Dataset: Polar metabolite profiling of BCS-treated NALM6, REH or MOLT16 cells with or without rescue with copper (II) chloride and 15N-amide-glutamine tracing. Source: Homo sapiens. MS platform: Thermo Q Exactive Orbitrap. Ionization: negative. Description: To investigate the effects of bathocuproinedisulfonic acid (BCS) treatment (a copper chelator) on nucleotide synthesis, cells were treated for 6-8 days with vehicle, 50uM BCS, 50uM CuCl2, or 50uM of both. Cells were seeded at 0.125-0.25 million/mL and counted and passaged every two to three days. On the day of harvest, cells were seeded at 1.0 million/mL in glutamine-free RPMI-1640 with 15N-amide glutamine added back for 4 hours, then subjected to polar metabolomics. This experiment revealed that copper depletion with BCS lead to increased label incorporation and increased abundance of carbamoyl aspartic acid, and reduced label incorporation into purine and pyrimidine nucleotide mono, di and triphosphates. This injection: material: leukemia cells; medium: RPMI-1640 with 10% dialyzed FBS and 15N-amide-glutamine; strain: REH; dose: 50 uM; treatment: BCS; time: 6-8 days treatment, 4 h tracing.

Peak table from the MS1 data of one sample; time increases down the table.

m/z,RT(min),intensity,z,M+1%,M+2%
593.960,7.36,4.2e5,-,-,-
171.042,7.36,4.0e5,-,-,-
122.026,7.36,2.8e5,-,-,-
191.011,7.36,2.8e5,-,-,-
307.970,7.36,1.9e5,-,-,-
334.991,7.36,1.8e5,-,-,-
207.024,7.36,1.6e5,-,-,-
349.023,7.36,1.4e5,-,-,-
360.039,7.36,1.4e5,-,-,-
381.041,7.38,3.1e5,1,21,-
351.012,7.38,1.1e6,-,-,-
187.099,7.38,3.0e5,-,-,-
608.976,7.38,2.8e5,1,13,-
129.016,7.38,2.1e5,-,-,-
227.068,7.38,1.5e5,-,-,-
284.268,7.38,1.4e5,-,-,-
315.017,7.40,3.4e5,-,-,-
278.013,7.41,1.4e6,1,12,6
405.029,7.41,6.7e5,1,15,-
131.000,7.41,3.4e5,-,-,-
113.998,7.41,3.4e5,-,-,-
291.975,7.41,3.1e5,-,-,-
296.476,7.41,2.4e5,2,33,-
256.237,7.41,1.9e5,-,-,-
104.036,7.41,1.9e5,-,-,-
172.959,7.41,1.4e5,-,-,-
294.994,7.42,4.4e5,-,-,-
151.063,7.43,6.2e5,-,-,-
514.031,7.43,4.2e5,1,27,-
465.071,7.43,3.2e5,-,-,-
152.037,7.43,3.1e5,-,-,-
277.001,7.43,2.3e5,-,-,-
181.063,7.43,2.1e5,-,-,-
425.004,7.43,2.1e5,-,-,-
406.993,7.43,2.0e5,-,-,-
322.003,7.45,1.9e6,1,15,5
228.997,7.45,1.2e6,-,-,-
126.907,7.45,6.5e5,-,-,-
121.031,7.45,4.0e5,-,-,-
317.052,7.45,3.1e5,1,24,-
219.176,7.45,2.7e5,-,-,-
784.151,7.45,2.4e5,-,-,-
245.079,7.45,2.4e5,-,-,-
274.482,7.45,2.0e5,-,-,-
158.047,7.45,2.0e5,-,-,-
169.016,7.45,1.6e5,-,-,-
227.203,7.45,1.5e5,-,-,-
391.572,7.45,1.4e5,-,-,-
381.990,7.45,1.4e5,-,-,-
343.029,7.47,1.5e5,-,-,-
275.997,7.48,1.3e6,-,-,-
319.988,7.48,6.1e5,-,-,-
219.052,7.48,4.2e5,-,-,-
244.025,7.48,1.9e5,-,-,-
223.019,7.48,1.4e5,-,-,-
183.031,7.50,3.7e5,-,-,-
475.071,7.50,2.1e5,-,-,-
189.092,7.50,1.9e5,-,-,-
230.000,7.50,1.8e5,-,-,-
140.000,7.50,1.5e5,-,-,-
153.994,7.50,1.4e5,-,-,-
289.030,7.52,1.4e6,1,17,-
265.057,7.52,1.1e6,-,-,-
242.029,7.53,1.7e6,-,-,-
397.042,7.53,1.3e6,-,-,-
460.079,7.53,7.9e5,-,-,-
298.003,7.53,7.0e5,1,17,11
303.037,7.53,5.2e5,-,-,-
164.990,7.53,4.1e5,-,-,-
245.040,7.53,3.2e5,-,-,-
144.032,7.53,2.8e5,-,-,-
136.042,7.53,2.6e5,-,-,-
487.096,7.53,2.4e5,1,24,27
199.172,7.53,1.8e5,-,-,-
178.993,7.53,1.4e5,-,-,-
87.009,7.55,1.4e6,-,-,-
287.059,7.55,4.1e5,-,-,-
143.036,7.55,2.4e5,-,-,-
260.054,7.55,1.5e5,-,-,-
187.026,7.55,1.4e5,-,-,-
389.074,7.57,2.1e5,-,-,-
469.085,7.57,2.1e5,-,-,-
453.090,7.58,7.6e5,1,20,-
215.021,7.58,4.2e5,-,-,-
181.071,7.58,3.1e5,-,-,-
243.032,7.58,3.0e5,-,-,-
398.045,7.58,2.7e5,-,-,-
355.053,7.58,2.6e5,-,-,-
139.053,7.58,2.4e5,-,-,-
261.048,7.58,2.0e5,-,-,-
530.121,7.58,2.0e5,-,-,-
261.051,7.58,1.6e5,-,-,-
129.057,7.58,1.4e5,-,-,-
293.052,7.59,9.7e5,1,13,-
531.117,7.59,7.5e5,-,-,-
563.107,7.59,2.4e5,-,-,-
304.036,7.60,1.7e6,-,-,-
187.074,7.60,2.8e5,-,-,-
114.021,7.60,2.5e5,-,-,-
207.024,7.60,1.8e5,-,-,-
471.100,7.60,1.5e5,-,-,-
535.112,7.60,1.4e5,-,-,-
156.014,7.60,1.4e5,-,-,-
297.047,7.62,3.5e5,-,-,-
183.001,7.62,3.0e5,-,-,-
253.003,7.62,2.4e5,-,-,-
307.037,7.62,2.0e5,-,-,-
532.121,7.62,1.9e5,1,38,-
279.036,7.62,1.7e5,-,-,-
171.140,7.62,1.7e5,-,-,-
226.997,7.62,1.7e5,-,-,-
374.078,7.64,7.8e5,-,-,-
301.068,7.64,3.6e5,-,-,-
153.021,7.65,7.3e5,-,-,-
365.036,7.65,4.4e5,-,-,-
107.025,7.65,3.2e5,-,-,-
214.037,7.65,2.5e5,-,-,-
322.059,7.65,1.7e5,-,-,-
152.982,7.65,1.6e5,-,-,-
208.994,7.65,1.5e5,-,-,-
423.041,7.65,1.4e5,-,-,-
319.048,7.67,4.8e5,-,-,-
322.047,7.67,2.9e5,-,-,-
261.043,7.67,1.6e5,-,-,-
394.762,7.67,1.5e5,-,-,-
233.048,7.67,6.5e5,-,-,-
303.975,7.67,4.7e5,-,-,-
273.977,7.67,4.4e5,-,-,-
166.056,7.67,4.2e5,-,-,-
189.023,7.67,3.7e5,-,-,-
105.024,7.67,2.7e5,-,-,-
131.017,7.67,2.3e5,-,-,-
242.982,7.67,1.7e5,-,-,-
394.923,7.67,1.7e5,-,-,-
233.982,7.67,1.5e5,-,-,-
350.976,7.70,1.8e6,-,-,-
320.044,7.70,1.6e6,-,-,-
587.996,7.70,5.4e5,-,-,-
394.931,7.70,2.8e5,-,-,-
153.994,7.70,2.1e5,-,-,-
153.993,7.70,2.1e5,-,-,-
170.047,7.70,1.9e5,-,-,-
428.078,7.70,1.8e5,-,-,-
154.964,7.70,1.7e5,-,-,-
395.008,7.70,1.6e5,-,-,-
474.087,7.72,2.0e5,-,-,-
248.078,7.72,3.6e5,-,-,-
115.042,7.72,1.8e5,-,-,-
116.985,7.72,1.7e5,-,-,-
468.101,7.72,1.4e5,-,-,-
476.086,7.74,1.1e6,1,18,18
162.042,7.75,1.6e6,-,-,-
323.043,7.75,9.8e5,-,-,-
407.064,7.75,3.5e5,-,-,-
475.090,7.75,3.4e5,-,-,-
199.037,7.75,2.4e5,-,-,-
172.959,7.75,1.7e5,-,-,-
491.085,7.75,1.7e5,-,-,-
413.069,7.75,1.5e5,-,-,-
316.068,7.75,1.4e5,-,-,-
241.036,7.75,1.4e5,-,-,-
479.086,7.77,8.1e5,1,17,-
304.049,7.77,7.6e5,-,-,-
372.972,7.77,2.1e5,-,-,-
549.988,7.77,2.0e5,-,-,-
353.993,7.77,1.5e5,-,-,-
593.118,7.77,1.4e5,-,-,-
421.055,7.77,1.4e5,-,-,-
257.031,7.79,2.1e6,1,12,-
419.066,7.79,4.1e5,1,16,-
437.075,7.79,1.6e5,-,-,-
575.107,7.79,3.0e5,1,27,-
272.090,7.79,2.9e5,-,-,-
185.113,7.79,1.6e5,-,-,-
221.031,7.79,1.4e5,-,-,-
406.044,7.81,1.7e6,-,-,-
192.053,7.82,9.0e5,-,-,-
398.058,7.82,7.9e5,-,-,-
259.046,7.82,7.7e5,-,-,-
151.998,7.82,6.2e5,-,-,-
113.026,7.82,5.0e5,-,-,-
405.048,7.82,4.9e5,-,-,-
425.058,7.82,3.2e5,-,-,-
74.025,7.82,3.0e5,-,-,-
286.057,7.82,2.9e5,-,-,-
183.042,7.82,2.5e5,-,-,-
392.065,7.82,1.8e5,-,-,-
234.035,7.82,1.7e5,-,-,-
449.058,7.82,1.4e5,-,-,-
118.016,7.84,1.1e6,-,-,-
130.024,7.84,6.3e5,-,-,-
230.068,7.84,4.5e5,-,-,-
294.083,7.84,4.2e5,-,-,-
404.045,7.84,3.3e5,-,-,-
423.071,7.84,2.1e5,-,-,-
395.173,7.84,1.7e5,-,-,-
123.011,7.84,1.5e5,-,-,-
364.053,7.86,4.7e5,-,-,-
407.048,7.86,2.3e5,-,-,-
243.052,7.87,8.8e5,1,13,-
401.058,7.87,6.7e5,-,-,-
148.035,7.87,3.4e5,-,-,-
381.032,7.87,3.2e5,-,-,-
229.036,7.87,2.6e5,-,-,-
207.035,7.87,2.6e5,-,-,-
486.111,7.87,2.5e5,-,-,-
303.052,7.87,2.1e5,-,-,-
494.097,7.87,1.7e5,-,-,-
503.086,7.87,1.7e5,-,-,-
485.127,7.87,1.6e5,-,-,-
178.993,7.87,1.6e5,-,-,-
157.016,7.87,1.5e5,-,-,-
130.020,7.87,1.5e5,-,-,-
249.043,7.89,2.6e5,-,-,-
505.066,7.89,5.1e5,1,23,-
424.055,7.89,4.5e5,-,-,-
409.026,7.89,3.5e5,1,10,-
95.980,7.89,3.2e5,-,-,-
616.087,7.89,2.9e5,-,-,-
460.092,7.89,2.9e5,-,-,-
391.053,7.89,2.5e5,-,-,-
170.011,7.89,2.3e5,-,-,-
189.042,7.89,1.8e5,-,-,-
419.036,7.89,1.6e5,-,-,-
210.035,7.89,1.6e5,-,-,-
433.044,7.89,1.5e5,-,-,-
225.042,7.89,1.5e5,-,-,-
422.005,7.91,3.6e5,-,-,-
504.083,7.91,3.4e5,1,14,-
478.104,7.91,1.5e5,-,-,-
87.009,7.92,2.0e6,-,-,-
382.064,7.92,1.2e6,-,-,-
201.042,7.92,1.1e6,-,-,-
262.057,7.92,8.1e5,-,-,-
189.005,7.92,3.7e5,-,-,-
291.009,7.92,3.4e5,-,-,-
523.076,7.92,3.1e5,-,-,-
185.988,7.92,3.0e5,-,-,-
156.032,7.92,1.4e5,-,-,-
403.061,7.94,1.8e6,1,21,27
389.054,7.94,4.8e5,-,-,-
381.079,7.94,9.8e5,1,18,-
408.060,7.94,8.2e5,-,-,-
86.025,7.94,6.7e5,-,-,-
305.052,7.94,6.7e5,-,-,-
331.049,7.94,6.5e5,1,19,-
234.063,7.94,5.9e5,-,-,-
218.032,7.94,5.5e5,-,-,-
408.047,7.94,4.1e5,-,-,-
364.070,7.94,3.2e5,-,-,-
377.073,7.94,3.0e5,-,-,-
330.047,7.94,2.4e5,-,-,-
399.090,7.94,2.1e5,-,-,-
522.094,7.94,2.0e5,-,-,-
421.044,7.94,1.9e5,-,-,-
328.068,7.94,1.9e5,-,-,-
420.059,7.94,1.7e5,-,-,-
379.081,7.94,1.6e5,-,-,-
224.003,7.94,1.5e5,-,-,-
422.057,7.94,1.4e5,-,-,-
390.050,7.96,1.8e6,-,-,-
346.079,7.97,7.0e5,1,18,-
159.031,7.97,4.7e5,-,-,-
325.999,7.97,3.6e5,-,-,-
168.014,7.97,3.0e5,-,-,-
132.032,7.97,2.8e5,-,-,-
232.047,7.97,2.5e5,-,-,-
164.058,7.97,2.5e5,-,-,-
131.037,7.97,2.4e5,-,-,-
400.074,7.97,1.9e5,-,-,-
166.016,7.97,1.6e5,-,-,-
156.014,7.97,1.4e5,-,-,-
411.049,7.97,1.4e5,-,-,-
357.095,7.99,3.1e5,-,-,-
790.939,7.99,1.8e6,-,-,-
229.987,7.99,1.3e6,-,-,-
362.994,7.99,1.3e6,1,13,-
350.976,7.99,9.3e5,-,-,-
189.053,7.99,6.7e5,-,-,-
228.014,7.99,5.4e5,-,-,-
427.054,7.99,5.4e5,-,-,-
334.059,7.99,4.1e5,-,-,-
426.071,7.99,3.7e5,-,-,-
275.980,7.99,3.5e5,-,-,-
625.950,7.99,3.2e5,-,-,-
432.083,7.99,3.2e5,-,-,-
379.069,7.99,3.2e5,-,-,-
303.975,7.99,3.1e5,-,-,-
273.977,7.99,2.9e5,-,-,-
584.978,7.99,2.3e5,-,-,-
217.017,7.99,2.1e5,-,-,-
261.981,7.99,2.1e5,-,-,-
318.064,7.99,1.8e5,-,-,-
332.063,7.99,1.7e5,-,-,-
350.073,7.99,1.7e5,-,-,-
216.033,7.99,1.6e5,-,-,-
248.091,7.99,1.6e5,-,-,-
602.005,7.99,1.6e5,-,-,-
333.064,7.99,1.5e5,-,-,-
495.081,8.01,2.4e5,-,-,-
362.055,8.02,2.0e6,-,-,-
380.065,8.02,9.4e5,-,-,-
151.998,8.02,7.3e5,-,-,-
361.058,8.02,5.6e5,-,-,-
98.025,8.02,3.3e5,-,-,-
270.008,8.02,3.0e5,-,-,-
379.033,8.02,2.7e5,-,-,-
255.063,8.02,2.4e5,-,-,-
129.032,8.02,2.3e5,-,-,-
321.066,8.02,2.0e5,-,-,-
351.075,8.02,1.8e5,-,-,-
251.998,8.02,1.7e5,-,-,-
288.050,8.02,1.7e5,-,-,-
290.070,8.02,1.5e5,-,-,-
207.024,8.02,1.4e5,-,-,-
433.080,8.03,1.2e6,1,16,-
336.075,8.03,4.8e5,-,-,-
477.070,8.04,9.4e5,1,19,-
377.053,8.04,6.6e5,-,-,-
327.048,8.04,5.6e5,1,19,6
465.070,8.04,2.7e5,1,14,-
165.021,8.04,2.4e5,-,-,-
204.052,8.04,2.2e5,-,-,-
212.058,8.04,2.0e5,-,-,-
351.038,8.04,1.8e5,-,-,-
277.038,8.06,2.0e6,-,-,-
71.014,8.06,6.6e5,-,-,-
375.038,8.06,6.3e5,-,-,-
287.052,8.06,5.4e5,-,-,-
276.041,8.06,4.6e5,-,-,-
455.041,8.06,4.2e5,-,-,-
153.068,8.06,3.1e5,-,-,-
393.050,8.06,3.0e5,-,-,-
370.064,8.06,2.7e5,-,-,-
345.028,8.06,2.7e5,-,-,-
96.960,8.06,2.4e5,-,-,-
333.028,8.06,2.4e5,-,-,-
476.073,8.06,2.3e5,-,-,-
243.063,8.06,1.8e5,-,-,-
314.052,8.06,1.7e5,-,-,-
394.081,8.06,1.6e5,1,42,-
404.084,8.06,1.4e5,-,-,-
376.051,8.09,6.9e5,-,-,-
229.959,8.09,5.9e5,-,-,-
222.063,8.09,4.1e5,-,-,-
266.999,8.09,3.0e5,-,-,-
111.022,8.09,2.3e5,-,-,-
164.040,8.09,1.8e5,-,-,-
227.203,8.09,1.5e5,-,-,-
419.077,8.09,1.4e5,-,-,-
212.076,8.11,1.0e6,-,-,-
372.073,8.11,5.6e5,-,-,-
80.965,8.11,5.3e5,-,-,-
393.080,8.11,4.5e5,-,-,-
808.121,8.11,3.4e5,-,-,-
377.035,8.11,2.7e5,1,38,-
127.022,8.11,2.4e5,-,-,-
278.041,8.11,2.4e5,-,-,-
115.078,8.11,1.8e5,-,-,-
373.071,8.13,2.2e6,1,20,4
335.022,8.13,5.3e5,1,7,-
335.027,8.13,3.1e5,-,-,-
397.008,8.13,2.0e5,-,-,-
335.205,8.13,1.8e5,-,-,-
335.071,8.13,1.7e5,-,-,-
246.062,8.14,4.6e5,-,-,-
403.556,8.14,4.5e5,-,-,-
247.064,8.14,2.4e5,-,-,-
254.699,8.14,2.0e5,-,-,-
275.022,8.14,1.8e5,-,-,-
83.763,8.14,1.5e5,-,-,-
171.140,8.14,1.4e5,-,-,-
367.070,8.16,8.6e5,-,-,-
402.992,8.16,4.8e5,-,-,-
411.090,8.16,1.8e5,-,-,-
387.067,8.16,1.4e5,-,-,-
291.054,8.16,1.7e6,-,-,-
396.971,8.16,7.0e5,-,-,-
76.970,8.16,5.1e5,-,-,-
290.058,8.16,5.1e5,-,-,-
153.032,8.16,4.1e5,-,-,-
353.090,8.16,3.7e5,-,-,-
366.073,8.16,3.5e5,-,-,-
157.063,8.16,3.3e5,-,-,-
219.052,8.16,3.1e5,-,-,-
126.021,8.16,3.0e5,-,-,-
304.116,8.16,3.0e5,-,-,-
286.105,8.16,2.7e5,-,-,-
96.978,8.16,2.4e5,-,-,-
231.032,8.16,2.1e5,-,-,-
364.058,8.16,1.7e5,-,-,-
273.977,8.16,1.6e5,-,-,-
262.018,8.18,3.5e5,-,-,-
563.950,8.18,1.4e5,-,-,-
365.084,8.19,2.1e6,1,15,-
71.014,8.19,8.8e5,-,-,-
109.042,8.19,5.8e5,-,-,-
162.970,8.19,4.9e5,-,-,-
121.042,8.19,2.5e5,-,-,-
392.096,8.19,2.1e5,-,-,-
